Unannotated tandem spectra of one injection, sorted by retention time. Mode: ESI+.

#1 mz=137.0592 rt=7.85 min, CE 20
Product m/z,Relative intensity
42.0338,100
49.0788,17
55.0178,89
64.1216,17

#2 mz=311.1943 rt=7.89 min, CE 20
Product m/z,Relative intensity
41.0389,58
45.0342,99
46.0645,46
55.0544,90
58.0732,46
60.0816,49
61.0284,46
69.0703,43
71.0122,47
83.0154,43
115.0528,64
121.1017,47
124.0869,43
130.0472,97
131.0528,100
141.0195,51
141.0675,44
147.0741,47
176.1071,58
205.1222,45
247.1427,59
311.1927,92

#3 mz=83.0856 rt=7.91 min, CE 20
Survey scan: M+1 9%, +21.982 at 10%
Product m/z,Relative intensity
40.0263,67
41.0381,49
55.0536,100
55.0729,21

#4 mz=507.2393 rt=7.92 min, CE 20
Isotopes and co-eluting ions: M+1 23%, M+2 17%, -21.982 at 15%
Product m/z,Relative intensity
119.0868,2
137.0594,4
147.0802,3
297.1852,2
331.2084,100
332.2121,13
491.2271,13
492.2287,2
507.2387,53

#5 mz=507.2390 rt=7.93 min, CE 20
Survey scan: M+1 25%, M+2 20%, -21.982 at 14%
Product m/z,Relative intensity
121.0633,2
185.0967,2
331.2076,100
332.2114,9
333.2123,6
491.2264,8
507.2384,48

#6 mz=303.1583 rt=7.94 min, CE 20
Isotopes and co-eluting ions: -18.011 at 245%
Product m/z,Relative intensity
41.0381,43
43.0180,72
43.0268,47
45.0330,100
53.0379,76
55.0174,49
55.0530,79
56.0490,52
57.0329,65
67.0538,72
73.0274,39
111.0823,42
117.0701,90
143.0530,60
149.0036,43
157.9299,39
168.0562,56
172.0768,57
177.0904,46
180.1006,69
221.1523,39
227.0798,55

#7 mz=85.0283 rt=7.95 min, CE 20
Product m/z,Relative intensity
84.9391,86
85.0063,100
87.8523,21
97.6639,21
126.0342,21
256.8048,21
264.0333,21
401.6120,21
420.1851,21
499.9400,21
584.9282,21
595.3287,21
755.9462,21
792.3276,21
902.2816,21
1119.1282,21
1181.5564,21

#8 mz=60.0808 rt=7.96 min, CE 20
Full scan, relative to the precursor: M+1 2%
Product m/z,Relative intensity
53.2419,100

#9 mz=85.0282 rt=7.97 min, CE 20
Product m/z,Relative intensity
42.7007,100
70.1786,100
73.7733,100

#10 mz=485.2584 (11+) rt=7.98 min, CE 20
Product m/z,Relative intensity
41.0390,8
43.0542,11
45.0333,15
45.0419,6
57.0334,27
57.0690,8
59.0491,100
76.0260,7
85.0282,9
89.0598,7
117.0899,6
131.0325,6
175.1318,16
229.1245,6
233.1735,9
307.1118,8
309.1447,6
309.1658,8
309.2271,31
310.1994,7
310.2282,9
399.7021,6

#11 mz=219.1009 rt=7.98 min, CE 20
Product m/z,Relative intensity
41.0382,55
43.0537,72
51.0221,58
55.0184,56
67.0548,64
69.0706,40
70.0656,37
76.0201,44
94.0415,41
102.0455,37
103.0544,40
127.0516,55
128.0635,75
131.0482,44
137.0958,48
141.0697,61
142.0721,41
157.0629,100
173.1344,42
174.0703,47
186.0676,53
202.0805,49

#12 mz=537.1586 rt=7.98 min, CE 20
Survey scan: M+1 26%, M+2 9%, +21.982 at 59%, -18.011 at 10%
Product m/z,Relative intensity
43.0177,3
57.0329,3
115.0522,4
127.0547,3
129.0703,8
131.0844,7
141.0697,4
157.0638,10
159.0802,10
161.0613,3
169.0634,3
174.0661,4
175.0750,17
177.0917,6
187.0735,7
188.0767,4
189.0901,8
204.1113,3
205.0852,100
206.0891,14
219.1007,29
220.1053,7

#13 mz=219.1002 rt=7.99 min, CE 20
Product m/z,Relative intensity
41.0381,81
43.0169,65
43.0543,62
45.0387,37
53.0382,56
55.0173,70
55.0540,43
105.0692,85
107.0853,29
115.0533,29
116.0571,27
118.0802,31
127.0531,100
129.0700,33
131.0488,70
136.9558,30
159.0774,33
161.0582,43
173.0593,44
174.0684,27
175.0712,34
189.0905,67

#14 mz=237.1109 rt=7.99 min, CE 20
Product m/z,Relative intensity
41.0380,76
43.0184,64
43.0536,53
45.0334,89
53.0389,28
55.0177,100
55.0552,31
57.0697,20
67.0544,16
67.7887,23
69.0702,21
81.0687,20
84.0783,22
89.0598,22
91.0531,27
121.0986,24
122.0573,18
127.1129,32
134.0957,24
151.1152,20
165.0920,19
209.0900,20

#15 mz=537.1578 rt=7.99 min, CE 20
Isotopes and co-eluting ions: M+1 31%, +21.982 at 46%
Product m/z,Relative intensity
129.0693,5
131.0841,2
141.0695,5
157.0644,8
159.0781,4
160.0512,4
169.0640,7
175.0739,14
177.0539,2
177.0899,5
186.0648,3
187.0744,9
188.0767,2
188.0870,3
189.0902,4
201.0904,6
205.0849,100
206.0884,16
219.1017,41
220.1036,7
237.1120,3
345.1723,2

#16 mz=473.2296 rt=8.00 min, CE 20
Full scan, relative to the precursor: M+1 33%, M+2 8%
Product m/z,Relative intensity
44.0526,9
45.0574,8
60.0809,14
67.0528,20
85.0280,8
111.0430,9
124.0381,6
130.0663,7
162.0748,7
166.0490,7
212.1258,7
233.0266,7
251.1288,7
299.0930,9
299.1310,7
299.1824,7
305.1931,7
312.2136,7
322.0881,7
368.1313,6
404.6565,6
473.2302,100

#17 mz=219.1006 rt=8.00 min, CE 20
Product m/z,Relative intensity
41.0384,57
43.0167,45
53.0040,37
53.0386,53
55.0177,100
56.0203,36
58.9926,44
67.0544,53
69.0695,50
71.0477,53
83.0825,51
89.0363,54
115.0596,46
116.0622,42
128.0631,96
130.0767,39
131.0488,37
131.0855,81
141.0713,40
171.0498,45
189.0905,81
201.1039,38

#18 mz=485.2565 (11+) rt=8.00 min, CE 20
Product m/z,Relative intensity
41.0381,12
42.0336,6
45.0333,16
53.0391,7
57.0336,22
59.0489,100
60.0512,6
81.0336,6
89.0599,6
103.0519,6
117.0889,15
145.0610,7
175.1329,17
225.0915,6
228.0488,6
248.0828,5
309.0659,5
309.1709,6
309.2244,20
310.1620,7
314.1208,6
584.2480,5

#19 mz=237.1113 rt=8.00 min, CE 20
Product m/z,Relative intensity
41.0391,100
43.0175,98
43.0536,29
57.0365,27
65.0377,23
67.0551,22
72.9599,19
81.0718,24
95.0838,19
116.0615,20
128.0609,23
134.0826,24
134.0941,19
135.0789,34
145.0997,39
149.1089,27
161.1337,18
177.1030,29
193.1297,19
218.0797,23
219.1018,20
219.1724,18

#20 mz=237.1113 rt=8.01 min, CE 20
Product m/z,Relative intensity
41.0381,18
43.0180,100
51.0233,64
55.0173,53
55.0542,79
57.7368,13
57.7461,16
66.0486,22
69.0703,18
84.0803,36
93.0683,21
102.0278,24
102.0508,26
103.0946,18
105.0698,18
107.0841,17
155.0843,12
175.1470,18
177.0929,17
191.0902,15
196.0978,27
219.1040,13

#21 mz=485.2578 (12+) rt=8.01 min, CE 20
Product m/z,Relative intensity
41.0388,6
41.0452,7
41.9869,5
45.0334,33
57.0333,17
59.0489,100
113.0221,6
117.0910,8
132.0937,6
138.0544,5
142.0268,6
149.0592,11
175.1331,8
181.0976,5
191.0692,9
215.0819,6
233.1717,6
271.1479,5
308.1473,5
309.2258,31
310.2297,12
487.2341,9

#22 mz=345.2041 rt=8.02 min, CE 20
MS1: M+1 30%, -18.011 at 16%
Product m/z,Relative intensity
53.0381,29
55.0540,40
71.0122,23
73.0284,36
85.0269,39
115.0531,22
120.0804,38
131.0834,30
135.1163,35
137.0577,32
145.0662,23
151.1129,52
153.1268,41
155.0857,34
159.0777,44
161.0565,27
171.1382,23
192.0909,31
194.1096,24
283.1686,25
327.1973,36
345.2012,100

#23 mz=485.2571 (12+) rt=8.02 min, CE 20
Product m/z,Relative intensity
41.0385,8
45.0333,10
57.0328,10
59.0490,100
117.0883,5
143.0699,5
144.0797,5
149.0595,10
157.0820,5
163.0752,8
165.0923,5
191.0698,16
208.0456,5
308.1454,6
309.1766,6
309.2264,23
310.1339,7
312.6465,6
359.2038,5
361.1380,5
485.2614,5
549.9440,6

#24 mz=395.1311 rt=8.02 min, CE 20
Product m/z,Relative intensity
43.0176,100
43.0537,29
55.0170,18
73.0269,30
81.0320,21
83.0842,19
96.0874,22
105.0684,38
111.0066,20
111.5238,22
114.9203,18
141.0173,41
159.0796,19
192.1028,29
214.1218,18
217.0839,21
218.0917,23
218.1192,18
219.1004,73
220.0969,22
221.0980,18
260.0965,20

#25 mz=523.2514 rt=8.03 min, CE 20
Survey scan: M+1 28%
Product m/z,Relative intensity
112.1117,34
137.0600,31
137.0969,31
144.9910,31
157.1059,32
175.1101,66
177.1259,29
213.1270,30
265.1638,32
273.1636,31
329.1749,48
329.2119,59
330.1743,35
331.1396,32
331.2285,55
342.1471,33
347.1498,34
347.2180,34
347.2740,32
443.1162,32
507.2158,40
523.2515,100

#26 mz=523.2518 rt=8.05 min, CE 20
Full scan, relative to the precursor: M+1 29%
Product m/z,Relative intensity
105.0709,15
107.0875,10
108.0801,9
123.1149,13
141.0900,15
147.0820,10
151.1120,9
153.0869,11
175.1066,16
183.0800,11
188.8222,10
208.1564,9
222.1532,9
226.0994,10
232.0443,13
301.1754,10
329.1324,9
329.2120,19
348.1541,10
352.1068,9
416.4620,11
523.2525,100

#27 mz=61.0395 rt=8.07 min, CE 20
Product m/z,Relative intensity
47.8196,100
50.6772,100

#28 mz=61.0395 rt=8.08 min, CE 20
Product m/z,Relative intensity
45.8949,100
47.4952,100
55.0519,100

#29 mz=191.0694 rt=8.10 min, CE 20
Product m/z,Relative intensity
43.0182,76
43.0250,49
44.0203,39
44.0513,42
44.0611,37
45.0331,45
51.0224,74
53.0388,33
55.0528,32
64.0283,35
65.0384,77
79.0526,45
118.0638,38
131.0518,36
132.0556,55
148.0522,63
161.0587,37
163.0760,100
164.0780,39
172.0487,37
173.0933,34
191.0706,90

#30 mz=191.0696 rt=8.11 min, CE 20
Product m/z,Relative intensity
43.0190,62
51.0228,94
53.0008,50
55.0181,27
56.0580,41
65.0415,32
77.0377,39
79.0552,27
89.0385,73
91.0522,26
105.0327,48
115.0549,28
120.0563,32
132.0546,35
146.0558,29
147.0443,62
148.0516,91
149.0537,28
150.0898,35
163.0742,66
164.0780,100
191.0732,75

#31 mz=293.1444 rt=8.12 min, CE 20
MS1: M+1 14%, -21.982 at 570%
Product m/z,Relative intensity
41.0386,49
43.0174,71
46.0642,33
55.0542,69
59.0496,32
61.0381,43
68.0486,38
74.0587,36
79.0532,61
83.0210,40
127.0524,34
151.0478,44
160.0506,32
169.0590,51
172.0527,35
176.1133,33
191.0732,32
203.1064,34
218.0947,49
275.1366,40
277.1212,43
293.1428,100

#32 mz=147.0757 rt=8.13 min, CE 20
Product m/z,Relative intensity
41.0247,100
41.7184,19
44.9912,64
71.5799,30
103.0546,94
130.0464,92

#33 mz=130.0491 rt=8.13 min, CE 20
Product m/z,Relative intensity
50.0148,61
51.0235,28
53.0391,44
56.0503,100
91.0529,32

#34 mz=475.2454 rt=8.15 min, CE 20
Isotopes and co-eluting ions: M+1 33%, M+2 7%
Product m/z,Relative intensity
44.0486,10
55.0537,9
57.0726,6
67.0546,12
107.0841,10
113.0813,5
122.0267,8
130.0492,12
142.0778,6
184.1163,10
207.1018,10
221.0957,6
227.0341,6
253.1411,8
267.1207,13
267.1585,5
282.0871,5
283.1064,8
299.1402,9
299.1823,6
301.1143,17
475.2450,100

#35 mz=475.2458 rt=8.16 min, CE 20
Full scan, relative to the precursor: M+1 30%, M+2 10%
Product m/z,Relative intensity
60.0810,9
67.0540,9
85.0284,10
130.0506,12
138.0948,5
144.0813,5
171.0905,6
193.0498,6
207.1003,7
221.1092,6
230.1169,6
249.1101,9
253.1445,12
256.1533,6
265.1044,6
281.1003,6
297.1661,13
301.1029,6
301.1373,6
384.1731,5
411.1936,6
475.2461,100

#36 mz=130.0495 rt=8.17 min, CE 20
Product m/z,Relative intensity
41.0379,100
50.0142,18
51.0246,41
82.8005,8
84.0432,29
84.0813,31
103.0534,22
115.0530,31

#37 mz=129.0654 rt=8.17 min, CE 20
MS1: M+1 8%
Product m/z,Relative intensity
51.0233,72
53.3039,17
53.3498,17
69.5061,17
78.3344,17
78.5126,17
91.6262,32
101.5128,17
129.0625,100

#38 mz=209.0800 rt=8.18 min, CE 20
Product m/z,Relative intensity
41.0388,27
43.0174,52
44.0492,17
51.0226,100
53.0356,32
55.0193,32
55.0531,69
57.0334,38
67.0582,30
73.0276,28
79.0541,14
81.0727,12
95.0489,42
103.0485,34
106.0561,11
107.0481,38
109.0623,28
122.0604,32
150.3708,6
166.0532,17
178.0767,26
191.1164,17

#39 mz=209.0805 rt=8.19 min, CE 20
Product m/z,Relative intensity
41.0387,100
43.0180,91
43.0257,49
44.0488,77
51.0198,38
55.0546,77
56.0580,31
57.0320,47
64.0312,33
67.0529,55
69.0666,53
71.0487,31
81.0704,38
98.4653,32
126.0573,41
127.0560,42
131.0769,41
145.0980,61
149.0610,32
153.0596,36
163.1272,44
165.0685,36

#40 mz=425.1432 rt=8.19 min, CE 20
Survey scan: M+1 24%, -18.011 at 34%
Product m/z,Relative intensity
41.0384,55
43.0566,51
45.0334,60
55.0538,100
86.0952,43
120.0803,56
129.0698,35
153.0520,42
155.0676,36
165.0551,39
180.1037,33
184.1323,35
203.1064,60
213.1639,42
225.1245,46
231.1007,78
231.1591,34
233.0533,34
248.1280,47
251.1351,38
256.1024,37
305.1848,51

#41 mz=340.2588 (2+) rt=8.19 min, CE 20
Product m/z,Relative intensity
41.0386,11
43.0171,17
44.0494,11
45.0325,11
55.0543,100
60.0832,15
69.0695,11
83.0840,17
100.1223,11
115.0497,14
137.0971,12
141.6165,13
163.6422,11
182.1568,14
199.1786,14
210.1484,56
213.1777,11
227.1757,22
276.1648,12
326.2799,34
343.3075,33
452.3575,16

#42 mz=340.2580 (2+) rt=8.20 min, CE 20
Product m/z,Relative intensity
41.0399,9
45.0342,11
55.0543,100
57.0704,11
70.0642,13
79.0544,12
100.1114,19
141.1159,15
163.6417,36
165.0945,10
182.1538,34
192.0765,10
209.1650,11
210.1483,33
213.1786,19
227.1731,32
276.7282,17
277.2254,24
342.2263,25
343.3062,40
344.3100,17
452.3567,18

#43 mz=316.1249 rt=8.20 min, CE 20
Product m/z,Relative intensity
41.0385,28
43.0180,24
53.0388,16
67.0534,12
68.0577,9
77.0372,10
81.0693,11
85.0278,12
95.0480,9
103.0553,8
107.0485,59
121.0654,14
123.0438,100
131.0486,10
141.0683,20
149.0589,83
150.0621,37
159.0800,21
161.0596,15
187.0732,10
279.0983,8
297.1095,15

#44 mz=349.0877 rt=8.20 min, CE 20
Product m/z,Relative intensity
41.0380,53
43.0185,43
53.0035,47
55.0545,48
61.0396,73
67.0534,100
69.0667,45
91.0573,44
105.0683,47
109.1019,37
131.0498,38
133.1016,65
134.0973,42
134.1019,46
147.0473,39
152.0695,49
163.0734,44
163.1130,40
165.0682,40
271.2003,58
289.0372,96
332.1614,44

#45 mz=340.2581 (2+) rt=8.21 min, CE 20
Product m/z,Relative intensity
46.0650,6
55.0540,100
56.0586,8
69.0703,7
82.0660,5
83.0846,9
100.1112,19
114.0912,5
154.1227,5
163.6450,9
182.1526,20
199.1781,8
205.1671,5
209.1645,17
210.1486,41
213.1767,23
227.1751,25
276.7275,7
343.3053,49
344.3069,14
452.3604,12
453.3552,5

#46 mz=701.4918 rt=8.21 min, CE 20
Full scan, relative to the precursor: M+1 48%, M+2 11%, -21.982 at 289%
Product m/z,Relative intensity
129.1038,1
147.0763,1
159.0795,1
184.0714,4
234.1532,1
239.1659,1
256.0930,1
279.1007,1
289.1171,1
297.1055,1
305.1115,1
315.1189,1
335.0912,2
373.0500,1
403.1386,1
416.1617,1
423.1675,1
440.6512,1
446.2082,1
634.8465,1
699.7264,1
701.4916,100

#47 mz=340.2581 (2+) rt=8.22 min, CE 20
Product m/z,Relative intensity
55.0541,56
100.1118,45
111.0450,17
126.0905,12
128.0701,10
141.1145,16
163.6428,23
182.1530,55
199.1806,22
209.1636,45
210.1483,74
213.1781,56
226.1906,11
227.1764,83
227.6787,16
276.7267,44
277.2283,12
326.2765,17
343.3059,100
344.3081,23
452.3603,20
453.3423,12

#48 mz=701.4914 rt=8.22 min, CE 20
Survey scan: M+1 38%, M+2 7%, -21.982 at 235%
Product m/z,Relative intensity
86.0975,1
109.0279,1
129.1003,1
145.0639,1
161.0643,1
161.1057,1
184.0719,2
201.0743,1
204.0811,1
233.1254,1
256.0971,1
261.1068,1
269.1604,1
279.1058,1
283.1353,1
286.9862,1
474.2688,1
594.6660,1
619.8829,1
638.3630,1
701.4907,100

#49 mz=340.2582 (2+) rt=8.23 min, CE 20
Product m/z,Relative intensity
55.0545,15
100.1122,29
111.0431,12
128.0696,15
163.6432,15
182.1537,90
199.1797,19
209.1649,37
210.1483,78
211.1527,13
213.1782,52
213.6796,13
227.1756,74
227.6779,19
276.7273,34
277.2292,17
326.2791,31
327.2849,8
343.3054,100
344.3084,18
452.3577,26
453.3488,12

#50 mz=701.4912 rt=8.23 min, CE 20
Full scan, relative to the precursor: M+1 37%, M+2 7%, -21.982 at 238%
Product m/z,Relative intensity
41.0389,1
70.0643,1
137.1156,1
184.0716,1
293.1342,1
370.2141,1
518.2781,1
680.4823,1
701.4911,100

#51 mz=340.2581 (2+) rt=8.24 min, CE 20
Product m/z,Relative intensity
55.0536,17
100.1111,35
111.0433,16
141.1144,17
163.6440,28
182.1533,87
183.1573,12
199.1802,21
209.1645,55
210.1481,88
211.1510,17
213.1772,56
213.6792,19
226.1899,18
227.1750,77
227.6760,15
276.7276,44
326.2801,24
343.3057,100
344.3092,16
452.3569,37
453.3428,12

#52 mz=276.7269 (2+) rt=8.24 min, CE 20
Product m/z,Relative intensity
41.0395,40
43.0169,14
45.0331,14
53.0388,22
55.0543,100
55.9345,9
56.0493,17
56.9653,10
67.0531,8
71.9304,10
72.9438,11
72.9617,10
86.9898,10
107.0478,10
114.9855,10
127.0540,11
143.0480,9
150.0648,13
157.0644,9
182.1521,9
197.0920,7
249.1003,12

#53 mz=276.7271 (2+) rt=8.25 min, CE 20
Product m/z,Relative intensity
42.0338,37
43.0178,100
46.0648,59
53.0397,72
55.0172,34
55.0550,83
55.9369,37
57.0697,42
67.0538,79
81.0312,38
101.1155,46
112.0722,35
115.0384,39
125.0795,41
137.0592,33
153.0698,46
159.1137,52
203.0701,41
213.1754,39
230.0799,37
230.1136,50
232.1706,35

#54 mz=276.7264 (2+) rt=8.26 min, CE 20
Product m/z,Relative intensity
43.0176,42
43.0267,44
55.0191,73
55.0542,100
59.0484,47
68.9974,43
79.0527,50
86.9909,57
91.0523,58
101.1125,41
110.0591,38
120.0806,39
137.0808,40
141.0675,64
143.0721,43
157.0643,44
159.1192,56
164.1049,51
165.1022,40
176.9879,42
177.0345,51
250.1394,41

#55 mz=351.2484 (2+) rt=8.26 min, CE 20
Product m/z,Relative intensity
43.0182,22
55.0545,100
57.0323,19
83.0860,11
110.0596,10
119.0850,21
151.0730,18
154.0633,11
176.1175,11
195.1328,12
197.0798,26
201.1215,11
209.1644,16
279.2078,11
287.7160,42
296.2352,11
348.2589,14
351.2458,29
474.3388,34
552.4477,12
574.4256,12
661.4784,13

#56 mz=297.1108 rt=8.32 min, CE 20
Product m/z,Relative intensity
41.0387,30
43.0177,16
43.0536,17
45.0334,17
53.0384,27
55.0539,31
57.0417,23
71.0489,19
73.0638,19
79.0545,24
113.0940,20
115.0558,23
121.0644,29
123.0469,30
127.0534,27
138.0922,22
147.1161,19
149.0589,100
157.0950,16
187.0759,19
190.0726,17
297.1106,25

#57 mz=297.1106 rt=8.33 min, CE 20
Product m/z,Relative intensity
43.0191,31
55.0172,42
55.0527,35
69.0699,32
72.0824,23
81.0682,29
83.0838,22
121.0665,26
123.0442,89
128.0615,27
141.0699,29
147.0439,29
149.0597,100
150.0625,37
153.0695,24
155.0856,30
155.9868,21
168.0918,23
185.1339,25
187.0735,28
243.1345,22
297.1108,48

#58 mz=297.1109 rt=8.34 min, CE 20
Product m/z,Relative intensity
43.0176,100
43.0550,28
53.0397,50
55.0552,29
61.0298,26
67.0551,59
77.0377,50
83.0857,27
85.0249,36
117.0717,29
120.0424,25
123.0437,41
133.0639,36
139.0740,29
147.0794,35
149.0582,90
167.0840,30
178.0672,26
182.1073,28
187.1103,38
189.0877,25
253.1913,42

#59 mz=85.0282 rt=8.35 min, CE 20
Product m/z,Relative intensity
60.1965,100

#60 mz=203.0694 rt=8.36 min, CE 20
Product m/z,Relative intensity
44.7291,8
49.8015,8
55.0172,45
57.0699,46
65.0384,34
70.0628,8
74.2086,8
115.0518,21
116.0583,21
119.0506,44
128.0626,100
131.0501,35
132.0576,35
133.1020,39
143.0475,63
145.0634,23
155.0853,31
160.0862,25
175.0905,12
186.0893,9
188.0474,32
203.0721,21

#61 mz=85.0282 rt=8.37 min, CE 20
Product m/z,Relative intensity
44.9973,97
57.0321,100
81.0535,24
82.3007,24

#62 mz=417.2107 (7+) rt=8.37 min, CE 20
Product m/z,Relative intensity
41.0393,13
43.0181,16
43.0543,44
44.0214,11
45.0332,13
67.0544,20
70.0743,12
71.0497,8
81.0334,9
81.0676,9
125.0946,14
163.1129,8
205.1580,19
223.1482,8
223.1691,100
224.1701,8
241.1782,28
242.1804,10
297.1820,12
399.2048,7
815.3838,9
854.9700,8

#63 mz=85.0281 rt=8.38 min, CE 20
Product m/z,Relative intensity
40.7515,100

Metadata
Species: Homo sapiens
Acquired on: Bruker TIMS tof MS
Study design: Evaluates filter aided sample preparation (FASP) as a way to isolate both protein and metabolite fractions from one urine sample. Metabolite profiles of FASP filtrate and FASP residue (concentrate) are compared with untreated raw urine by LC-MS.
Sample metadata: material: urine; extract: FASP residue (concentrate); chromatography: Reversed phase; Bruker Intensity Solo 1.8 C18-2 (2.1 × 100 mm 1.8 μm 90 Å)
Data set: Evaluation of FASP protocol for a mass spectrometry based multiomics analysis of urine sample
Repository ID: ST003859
